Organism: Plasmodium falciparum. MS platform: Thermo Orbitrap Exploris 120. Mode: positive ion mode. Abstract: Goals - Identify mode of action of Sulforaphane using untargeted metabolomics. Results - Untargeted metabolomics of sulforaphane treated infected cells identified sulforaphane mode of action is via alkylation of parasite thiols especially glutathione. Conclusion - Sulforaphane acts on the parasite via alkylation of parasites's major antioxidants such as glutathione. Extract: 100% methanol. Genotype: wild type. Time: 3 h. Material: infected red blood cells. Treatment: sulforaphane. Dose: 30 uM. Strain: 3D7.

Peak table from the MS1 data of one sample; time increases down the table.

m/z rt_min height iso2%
638.572 8.82 3.2e5 -
622.529 8.82 3.0e5 -
388.157 8.82 2.7e5 -
223.093 8.82 2.7e5 -
731.357 8.82 2.7e5 -
971.673 8.82 2.7e5 -
578.274 8.82 2.6e5 -
104.071 8.84 2.8e6 -
144.982 8.84 1.6e6 -
166.089 8.84 1.4e6 -
95.060 8.84 9.8e5 -
174.112 8.84 9.5e5 -
418.291 8.84 8.2e5 -
146.980 8.84 7.8e5 -
383.218 8.84 4.8e5 -
233.915 8.84 2.7e5 -
162.112 8.85 1.8e6 -
245.186 8.85 8.2e5 -
250.051 8.85 6.4e5 -
274.158 8.85 5.6e5 -
515.225 8.85 4.7e5 -
361.146 8.85 3.2e5 -
315.159 8.85 3.2e5 -
307.212 8.85 3.0e5 -
277.199 8.85 2.5e5 -
705.582 8.85 2.4e5 -
152.054 8.87 7.2e5 -
340.246 8.87 6.5e5 -
187.102 8.87 3.9e5 -
227.168 8.87 3.4e5 -
636.556 8.87 2.7e5 -
214.102 8.87 2.7e5 -
765.228 8.87 2.5e5 -
894.421 8.88 9.0e5 -
400.244 8.88 5.0e5 -
133.032 8.90 1.9e6 -
138.055 8.90 1.8e6 -
349.265 8.90 1.8e6 -
341.764 8.90 1.1e6 -
104.053 8.90 1.0e6 -
